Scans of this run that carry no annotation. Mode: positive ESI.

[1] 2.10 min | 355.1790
> 50 % | 355.1783
4–15 % | 95.0571; 105.0408; 119.0584; 121.0763; 131.0604; 133.0775; 135.0548; 145.0791; 147.0929; 149.0711; 153.0711; 169.0762
≤ 4 % | 107.0564; 151.0538; 163.0912; 165.0730; 214.0819

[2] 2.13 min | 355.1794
> 50 % | 355.1770
4–15 % | 91.0265; 93.0415; 105.0447; 107.0579; 119.0604; 125.0707; 135.0899; 137.0708; 147.0622; 147.0928; 153.0725; 169.0830; 185.1134; 189.0732
≤ 4 % | 135.0565; 173.1124; 353.1681

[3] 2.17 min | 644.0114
> 50 % | 325.2028
15–50 % | 326.2079; 327.2184; 341.1960; 644.0125
4–15 % | 204.9136; 280.2500; 329.1246; 329.1825; 339.1856; 341.1585; 342.2060; 343.2142; 359.2153; 387.1823; 403.2012; 602.0192; 622.0323

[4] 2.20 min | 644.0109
> 50 % | 325.2040
15–50 % | 326.2086; 327.2188; 341.1979; 342.2044; 602.0237; 644.0013
4–15 % | 339.1841; 340.1815; 343.1839; 343.2150; 355.1803; 369.1529; 373.1718; 375.2207; 389.1851; 513.0905; 622.0408

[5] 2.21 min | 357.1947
> 50 % | 357.1945
15–50 % | 355.1779; 355.2129
4–15 % | 107.0587; 119.0607; 133.0777; 149.0735; 159.0968; 169.0820; 301.1623; 314.2032
≤ 4 % | 95.0567; 105.0411; 145.0809; 170.0528; 175.0907; 183.0644; 215.0866

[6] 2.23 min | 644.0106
> 50 % | 325.2030
15–50 % | 301.1659; 326.2074; 327.2214; 339.1855; 341.1983; 342.2047
4–15 % | 315.1473; 328.2191; 341.1675; 343.2127; 344.1810; 357.1954; 369.1582; 369.1971; 375.1416; 375.2058; 644.0175

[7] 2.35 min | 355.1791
> 50 % | 355.1777
4–15 % | 95.0219; 105.0429; 119.0602; 123.0616; 131.0608; 133.0763; 135.0591; 135.0929; 145.0761; 147.0939; 159.0576; 159.0972; 161.1072; 175.0901; 186.0849; 311.1821; 353.1581

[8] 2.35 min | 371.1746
> 50 % | 327.1462; 371.1740
15–50 % | 341.1606
4–15 % | 105.0426; 107.0578; 145.0783; 147.0608; 149.0357; 157.0773; 161.0747; 163.0526; 173.0761; 183.0980; 189.0694; 271.1170; 286.1419; 299.1506; 355.1811

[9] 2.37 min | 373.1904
> 50 % | 327.1465; 341.1620; 373.1899
15–50 % | 371.1752
4–15 % | 93.0402; 131.0612; 133.0771; 147.0573; 161.0363; 163.0521; 169.0817; 175.0552; 189.0705; 259.1148; 273.1302; 328.1517; 342.1655; 355.1779

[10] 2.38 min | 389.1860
> 50 % | 275.1122
15–50 % | 203.0506; 389.1859
4–15 % | 163.0531; 276.1157; 333.1975; 357.1583; 359.1767; 387.1704
≤ 4 % | 119.0610; 149.0735; 173.0751; 287.1498; 301.1656; 315.1483; 341.1663; 371.1725; 373.1889

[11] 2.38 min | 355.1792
> 50 % | 355.1780
15–50 % | 107.0572; 121.0770; 133.0780; 159.0946
4–15 % | 99.0525; 109.0758; 119.0617; 123.0574; 131.0623; 135.0563; 143.0614; 145.0785; 147.0565; 153.0698; 157.0788; 161.0744; 171.0955

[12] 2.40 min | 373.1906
> 50 % | 327.1462; 341.1630
15–50 % | 328.1494; 373.1900
4–15 % | 149.0360; 161.0354; 163.0524; 189.0710; 231.0840; 243.0844; 257.0998; 275.1122; 315.1466; 329.1548; 342.1646; 371.1743
≤ 4 % | 272.1271; 273.1321

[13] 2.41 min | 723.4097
> 50 % | 373.1903
15–50 % | 327.1467; 374.1938
4–15 % | 328.1503; 341.1630; 355.1780; 370.1637; 371.1742; 372.1776; 375.2043
≤ 4 % | 243.0833; 340.1558; 342.1643; 356.1858; 357.1949; 369.1571; 376.2065; 389.1881

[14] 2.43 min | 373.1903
> 50 % | 327.1461; 341.1628; 373.1904
15–50 % | 328.1489; 371.1743
4–15 % | 149.0345; 163.0524; 173.0363; 187.0531; 189.0697; 243.0828; 257.1002; 273.1310; 315.1428; 342.1664; 355.1791
≤ 4 % | 258.1074; 340.1548

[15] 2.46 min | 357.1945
> 50 % | 357.1940
15–50 % | 355.1769
4–15 % | 93.0391; 107.0596; 137.0741; 143.0633; 145.0791; 147.0947; 155.0631; 159.0948; 161.0749; 171.0970; 175.0916; 187.0941; 225.0661; 267.0748; 338.1682
≤ 4 % | 169.0829

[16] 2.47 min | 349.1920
> 50 % | 105.0431; 107.0589; 119.0591; 131.0614; 133.0770; 135.0570; 143.0634; 145.0783; 157.0800; 159.0604; 159.0961; 161.0752; 171.0966
15–50 % | 147.0580; 149.0372; 149.0732; 173.0762; 197.1129

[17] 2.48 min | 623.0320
> 50 % | 540.0034; 623.0322
15–50 % | 393.9631; 455.9813; 475.9891; 477.9847; 558.0146
4–15 % | 289.9290; 331.9444; 351.9502; 353.9463; 413.9709; 415.9647; 457.9818; 541.0061
≤ 4 % | 269.9245; 290.9167; 395.9580

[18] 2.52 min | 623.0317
> 50 % | 540.0035; 623.0321
15–50 % | 393.9636; 455.9830; 475.9889; 477.9857; 558.0148
4–15 % | 289.9296; 331.9445; 351.9502; 413.9714; 415.9670; 457.9788; 541.0048

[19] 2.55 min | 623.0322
> 50 % | 540.0039; 623.0315
15–50 % | 393.9637; 475.9897; 477.9858; 558.0142
4–15 % | 289.9311; 331.9431; 351.9521; 353.9496; 413.9712; 415.9667; 455.9829; 457.9796; 541.0077

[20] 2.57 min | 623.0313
> 50 % | 540.0038; 623.0315
15–50 % | 393.9633; 475.9895; 477.9841; 558.0159
4–15 % | 269.9244; 289.9315; 331.9424; 351.9509; 413.9693; 415.9675; 455.9819; 457.9796; 478.9828; 541.0072
≤ 4 % | 353.9495

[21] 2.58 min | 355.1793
> 50 % | 355.1793
4–15 % | 121.0777; 131.0616; 163.0918; 353.1625
≤ 4 % | 123.0612; 129.0452; 133.0780; 145.0807; 147.0939; 149.0717; 157.0767; 159.0953; 161.0747; 175.0911; 177.1053; 196.0718; 197.1143

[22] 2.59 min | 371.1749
> 50 % | 325.1297; 371.1746
15–50 % | 339.1508; 369.1587
4–15 % | 91.0263; 93.0419; 105.0430; 109.0382; 119.0606; 145.0796; 159.0935; 203.0849; 313.1299; 326.1346; 327.1458; 341.1578; 343.1807; 355.1838

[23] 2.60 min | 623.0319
> 50 % | 540.0039; 623.0317
15–50 % | 393.9643; 455.9838; 475.9892; 477.9858; 558.0154
4–15 % | 289.9320; 331.9447; 351.9519; 353.9474; 413.9698; 415.9656; 457.9789; 478.9854; 541.0065

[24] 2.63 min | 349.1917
> 50 % | 93.0413; 105.0428; 107.0589; 119.0597; 121.0770; 131.0621; 133.0780; 135.0573; 145.0786; 147.0582; 149.0731; 157.0786; 159.0953; 161.0737; 171.0961
15–50 % | 137.0728; 177.0708; 197.1149

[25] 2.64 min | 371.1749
> 50 % | 313.1303; 371.1739
4–15 % | 314.1339; 325.1310
≤ 4 % | 147.0560; 161.0754; 173.0370; 189.0719; 257.1016; 315.1413; 326.1339; 339.1455; 353.1618; 355.9482; 369.1626

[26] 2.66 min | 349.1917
> 50 % | 93.0413; 105.0428; 107.0584; 119.0598; 121.0405; 131.0617; 133.0774; 135.0570; 143.0627; 145.0784; 149.0740; 157.0796; 159.0954; 161.0745; 165.0710; 171.0978; 173.0760; 209.1163

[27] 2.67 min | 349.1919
> 50 % | 91.0247; 105.0427; 107.0583; 119.0599; 121.0403; 131.0615; 133.0768; 135.0570; 143.0618; 145.0784; 149.0373; 149.0729; 157.0795; 169.0808; 171.0966; 183.0971; 209.1151; 211.1315

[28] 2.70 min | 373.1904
> 50 % | 373.1903
15–50 % | 371.1746
4–15 % | 313.1301; 325.1295; 327.1453; 341.1643
≤ 4 % | 189.0699; 283.1552; 288.1213; 314.1304; 315.1422; 326.1340; 328.1486; 342.1668; 345.1956; 353.1640; 355.1776; 357.1946

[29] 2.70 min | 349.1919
> 50 % | 93.0412; 105.0427; 107.0579; 119.0604; 121.0400; 131.0609; 133.0771; 135.0564; 143.0629; 145.0782; 157.0798; 161.0758; 169.0805; 171.0966; 211.1292
15–50 % | 121.0757; 159.0600; 159.0974

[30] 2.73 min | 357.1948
> 50 % | 357.1944
15–50 % | 355.1788
4–15 % | 119.0593; 133.0788; 143.0634; 145.0786; 149.0761; 159.0957
≤ 4 % | 95.0222; 110.0330; 131.0610; 147.0956; 169.0817; 171.0988; 195.0950; 197.1152; 341.1995; 355.2173

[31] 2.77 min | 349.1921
> 50 % | 93.0412; 105.0431; 107.0585; 119.0608; 121.0394; 131.0622; 133.0768; 135.0579; 143.0628; 145.0785; 157.0795; 159.0955; 171.0974; 173.0756; 175.0921; 177.0707; 183.0982; 209.1154

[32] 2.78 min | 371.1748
> 50 % | 371.1755
15–50 % | 201.0694; 325.1309; 339.1445; 369.1599
4–15 % | 91.0243; 93.0407; 105.0428; 109.0378; 133.0778; 147.0575; 159.0958; 173.0753; 313.1287; 326.1312; 327.1484; 341.1601; 355.1782

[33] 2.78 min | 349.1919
> 50 % | 91.0258; 93.0414; 105.0429; 107.0589; 119.0601; 131.0611; 133.0776; 135.0576; 143.0625; 145.0785; 147.0577; 147.0939; 157.0795; 159.0959; 161.0754; 171.0971
15–50 % | 149.0370; 149.0741

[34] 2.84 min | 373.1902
> 50 % | 373.1902
15–50 % | 313.1306; 371.1750
4–15 % | 201.0714; 314.1346; 327.1485; 339.1481; 356.2506; 357.1949
≤ 4 % | 119.0612; 133.0397; 157.0778; 173.1138; 271.1161; 315.1399; 341.1612; 355.1743; 357.2521

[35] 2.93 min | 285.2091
> 50 % | 105.0437; 107.0588; 143.0627; 145.0783; 157.0795; 159.0950; 171.0962; 183.0975
15–50 % | 93.0417; 119.0600; 131.0617; 133.0777; 156.0718; 169.0812; 185.1139; 199.1289; 211.1306; 227.1637

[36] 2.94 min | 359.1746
> 50 % | 359.1743
15–50 % | 357.1951
4–15 % | 119.0610; 133.0784
≤ 4 % | 93.0403; 95.0561; 105.0435; 107.0580; 121.0776; 128.0389; 142.0535; 147.0566; 149.0723; 155.0646; 157.0777; 161.0753; 171.0955; 341.1686

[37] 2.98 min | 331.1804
> 50 % | 91.0252; 95.0572; 105.0428; 107.0589; 119.0603; 121.0766; 131.0624; 133.0758; 135.0567; 145.0792; 147.0580; 149.0737; 157.0785; 161.0747; 169.0794; 173.0758; 177.0712; 183.0962

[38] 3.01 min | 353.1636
> 50 % | 91.0247; 105.0429; 109.0386; 119.0613; 121.0742; 123.0560; 133.0786; 145.0778; 159.0959; 161.0740; 353.1606
15–50 % | 107.0574; 135.0592; 143.0612; 147.0956; 157.0796; 163.0911; 209.1172

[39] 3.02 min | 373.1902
> 50 % | 371.1749; 373.1909
4–15 % | 105.0416; 119.0616; 123.0572; 145.0784; 157.0790; 173.1136; 175.0539; 315.1430; 327.1465; 327.1848; 331.1774; 341.1649; 341.1964; 343.1808; 355.1801; 357.1939

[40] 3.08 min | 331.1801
> 50 % | 105.0425; 107.0589; 119.0597; 131.0618; 133.0772; 135.0558; 143.0630; 145.0792; 147.0586; 149.0735; 157.0806; 169.0808; 171.0968; 177.0716
15–50 % | 159.0946; 195.0992; 209.1141; 331.1784

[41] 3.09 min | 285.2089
> 50 % | 105.0435; 119.0604; 131.0612; 133.0780; 143.0615; 145.0785; 147.0952; 157.0797; 159.0953; 169.0810; 171.0967; 185.1125; 211.1309; 227.1636; 285.2086
15–50 % | 173.1133; 183.0953; 187.1285

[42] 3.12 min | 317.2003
> 50 % | 93.0410; 105.0427; 107.0590; 109.0389; 119.0605; 121.0762; 131.0615; 133.0773; 143.0622; 145.0780; 147.0951; 149.0736; 157.0794; 159.0957; 161.0751; 169.0803; 171.0957; 199.1298

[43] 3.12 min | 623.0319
> 50 % | 540.0042; 623.0312
15–50 % | 393.9641; 475.9883; 477.9845; 558.0138
4–15 % | 289.9311; 331.9428; 351.9516; 413.9693; 415.9663; 455.9833; 457.9814; 541.0065

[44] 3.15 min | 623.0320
> 50 % | 540.0037; 623.0317
15–50 % | 393.9624; 455.9830; 475.9885; 477.9846; 558.0148
4–15 % | 289.9310; 331.9439; 351.9512; 353.9460; 413.9712; 415.9657; 457.9811; 541.0075
≤ 4 % | 269.9230; 291.9263; 373.9574

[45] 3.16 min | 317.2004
> 50 % | 105.0431; 109.0382; 119.0601; 121.0759; 133.0770; 145.0783; 149.0736; 157.0794; 159.0951; 161.0750; 169.0804; 173.1126; 175.0920; 183.0976; 197.1141; 239.1643; 263.1653; 281.1774

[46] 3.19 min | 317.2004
> 50 % | 93.0414; 105.0429; 107.0584; 109.0385; 119.0601; 121.0757; 131.0613; 133.0772; 145.0784; 157.0797; 159.0952; 161.0747; 169.0805; 175.0915; 183.0979; 239.1638; 263.1648
15–50 % | 171.0971

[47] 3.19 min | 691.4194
> 50 % | 357.1950
15–50 % | 358.1983
4–15 % | 341.1997; 355.1785; 359.2073
≤ 4 % | 313.1670; 339.1842; 342.2046; 343.1792; 343.2125; 356.1813; 360.2111; 361.2259; 371.1735; 373.1902; 375.2044

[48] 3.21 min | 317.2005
> 50 % | 93.0417; 105.0430; 107.0589; 109.0388; 119.0599; 121.0760; 131.0612; 133.0771; 143.0628; 145.0780; 149.0736; 157.0797; 159.0956; 161.0750; 175.0916; 183.0976; 197.1142; 199.1308

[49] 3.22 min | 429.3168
> 50 % | 370.2663; 429.3164
15–50 % | 367.2661
4–15 % | 114.0768; 164.0857; 202.1065; 328.2173; 352.2540; 368.2688; 371.2690; 394.2768; 412.2899
≤ 4 % | 176.0880; 204.1192; 218.1369; 230.1368; 369.2802; 413.2913

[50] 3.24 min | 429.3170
> 50 % | 370.2662; 429.3171
15–50 % | 371.2702
4–15 % | 164.0857; 328.2174; 352.2550; 367.2688; 368.2687; 394.2774; 412.2891
≤ 4 % | 114.0767; 145.0790; 176.0869; 202.1069; 204.1193; 218.1360; 395.2769; 413.2896

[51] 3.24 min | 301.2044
> 50 % | 93.0417; 105.0430; 107.0587; 119.0610; 121.0768; 131.0617; 133.0769; 145.0787; 147.0939; 157.0798; 159.0959; 171.0961
15–50 % | 95.0215; 143.0626; 149.0728; 161.0744; 175.0909; 183.0972

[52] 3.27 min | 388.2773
> 50 % | 159.0583; 327.1458; 341.1706; 342.2314; 356.2495; 357.1570; 359.1834; 371.1757
15–50 % | 58.0330; 81.0402; 119.0612; 121.0753; 143.0630; 165.0686; 313.1355; 327.1870; 344.2451; 373.1911

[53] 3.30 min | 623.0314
> 50 % | 540.0042; 623.0314
15–50 % | 475.9913; 477.9854; 558.0157
4–15 % | 289.9298; 331.9442; 351.9500; 393.9638; 413.9706; 415.9672; 455.9822; 541.0076
≤ 4 % | 457.9785

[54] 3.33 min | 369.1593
> 50 % | 369.1596
4–15 % | 91.0272; 105.0439; 107.0590; 121.0763; 131.0614; 133.0772; 137.0733; 139.0530; 143.0622; 145.0790; 147.0952; 151.0909; 157.0800; 159.0942; 161.0753; 187.0542; 188.0760

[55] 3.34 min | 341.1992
> 50 % | 341.1984
4–15 % | 107.0586; 119.0584; 131.0621; 145.0786; 157.0800; 159.0954; 161.0738; 325.2026; 339.1801
≤ 4 % | 105.0431; 109.0384; 143.0617; 149.0724; 169.0801; 173.1113; 329.1689; 339.1528

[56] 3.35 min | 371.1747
> 50 % | 371.1750
4–15 % | 355.1813; 369.1591
≤ 4 % | 105.0430; 107.0561; 121.0763; 133.0773; 145.0788; 147.0569; 161.0746; 203.0477; 235.0484; 247.0822; 299.1490; 325.1684; 329.1970; 339.1866; 341.1615

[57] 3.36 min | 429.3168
> 50 % | 429.3164
15–50 % | 367.2666; 370.2661
4–15 % | 164.0863; 202.1049; 328.2174; 352.2555; 368.2696; 371.2698; 394.2766; 412.2890; 427.3009
≤ 4 % | 114.0772; 204.1210; 284.1884; 353.2572; 369.2790; 413.2928

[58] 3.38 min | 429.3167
> 50 % | 429.3160
15–50 % | 367.2678; 368.2523; 370.2646; 427.3023
4–15 % | 114.0771; 133.0771; 164.0835; 176.0858; 216.1184; 284.1882; 352.2545; 353.2573; 369.2533; 369.2780; 371.2678; 410.2759; 412.2900

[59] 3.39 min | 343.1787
> 50 % | 343.1788
≤ 4 % | 93.0407; 105.0428; 107.0587; 119.0596; 121.0775; 131.0604; 145.0776; 191.0493; 325.2033; 341.1984

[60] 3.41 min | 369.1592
> 50 % | 369.1589
4–15 % | 81.0394; 95.0574; 119.0596; 131.0625; 133.0768; 135.0898; 147.0930; 161.0737; 165.0687; 181.0808
≤ 4 % | 93.0413; 105.0442; 123.0934; 129.0471; 159.0596; 167.0520; 179.0867

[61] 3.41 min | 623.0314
> 50 % | 540.0044; 623.0320
15–50 % | 475.9897; 477.9846; 558.0137
4–15 % | 289.9309; 331.9437; 343.2149; 351.9514; 393.9633; 413.9703; 415.9656; 455.9835; 457.9796; 541.0076

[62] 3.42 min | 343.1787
> 50 % | 343.1787
≤ 4 % | 105.0425; 107.0593; 119.0603; 121.0770; 131.0604; 133.0779; 143.0629; 145.0798; 149.0728; 159.0958; 341.1987

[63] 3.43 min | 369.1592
> 50 % | 369.1591
15–50 % | 107.0581; 119.0593; 147.0941; 175.0915
4–15 % | 95.0582; 105.0432; 109.0386; 109.0746; 121.0747; 131.0630; 133.0770; 143.0636; 149.0735; 157.0781; 161.0788; 165.0710; 327.1820

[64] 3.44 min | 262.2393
> 50 % | 262.2389
15–50 % | 81.0395; 91.0241; 93.0404; 95.0573; 105.0429; 109.0729; 119.0597; 121.0776; 131.0612; 133.0776; 145.0788; 147.0937; 161.1106; 175.1266
4–15 % | 79.0243; 107.0592; 123.0932

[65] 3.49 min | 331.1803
> 50 % | 105.0429; 107.0587; 119.0604; 121.0762; 131.0608; 133.0769; 135.0563; 143.0633; 145.0784; 147.0936; 149.0743; 157.0793; 159.0956; 161.0742; 163.0904; 171.0971; 173.0759
15–50 % | 147.0581

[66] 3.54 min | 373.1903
> 50 % | 315.1455
15–50 % | 371.1745; 373.1908
4–15 % | 105.0426; 121.0775; 133.0768; 145.0783; 189.0735; 259.0771; 313.1691; 316.1509; 341.1630; 343.1770; 355.1771; 357.1923
≤ 4 % | 163.0519; 175.0914; 203.0877

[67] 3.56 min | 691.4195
> 50 % | 357.1949
15–50 % | 358.1984
4–15 % | 343.2149; 355.1790; 359.2065
≤ 4 % | 283.1543; 341.1991; 342.2051; 344.2192; 345.2307; 356.1825; 360.2101; 373.1900; 375.2045

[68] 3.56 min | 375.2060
> 50 % | 315.1459
15–50 % | 316.1481; 355.1771; 373.1901; 373.2248; 375.2048
4–15 % | 105.0434; 119.0591; 131.0614; 133.0779; 145.0785; 147.0573; 157.0805; 159.0959; 161.0757; 173.1118; 285.1688; 341.1655

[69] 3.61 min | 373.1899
> 50 % | 373.1913
15–50 % | 355.1770; 371.1746
4–15 % | 133.0767; 157.0798; 246.1075; 313.1666; 315.1479; 357.1946; 371.2100
≤ 4 % | 107.0570; 119.0626; 121.0748; 147.0942; 183.0968; 303.1460; 315.1808; 356.1837

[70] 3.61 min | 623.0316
> 50 % | 540.0037; 623.0318
15–50 % | 393.9632; 475.9888; 477.9861; 558.0137
4–15 % | 289.9312; 331.9445; 351.9515; 353.9471; 413.9717; 415.9661; 455.9825; 457.9783; 541.0070
≤ 4 % | 269.9232; 373.9572; 478.9800

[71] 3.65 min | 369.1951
> 50 % | 369.1949
≤ 4 % | 95.0571; 105.0416; 107.0577; 109.0375; 119.0603; 121.0762; 131.0606; 133.0779; 135.0605; 137.0715; 145.0784; 149.0730; 159.0923; 171.0959; 189.1105; 201.1136; 367.1774

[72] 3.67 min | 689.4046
> 50 % | 355.1791; 357.1948
15–50 % | 356.1828; 358.1985
4–15 % | 359.2089
≤ 4 % | 311.1505; 339.1841; 341.1989; 343.2147; 353.1653; 360.2098; 361.2264; 371.1740; 373.1912; 373.2259

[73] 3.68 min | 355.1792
> 50 % | 355.1790
4–15 % | 311.1515; 325.1662
≤ 4 % | 93.0420; 105.0432; 107.0594; 109.0383; 119.0589; 143.0621; 145.0804; 147.0950; 149.0737; 159.0965; 171.0961; 177.0717; 209.1152; 312.1551; 339.1817

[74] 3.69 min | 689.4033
> 50 % | 355.1792; 357.1945
15–50 % | 356.1827
4–15 % | 311.1511; 358.1984
≤ 4 % | 160.0646; 312.1538; 325.1672; 339.1839; 340.1903; 359.2072

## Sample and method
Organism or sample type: Sarcophyton trocheliophorum
Acquired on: maXis
Extract: dichloromethane-methanol (1:1)
Latitude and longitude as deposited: 7.08 N, 134.26 E
Method: C18 reverse phase, ESI positive, maXis
Material: soft coral tissue, dried
Study: Sarcophyton coral samples from Palau
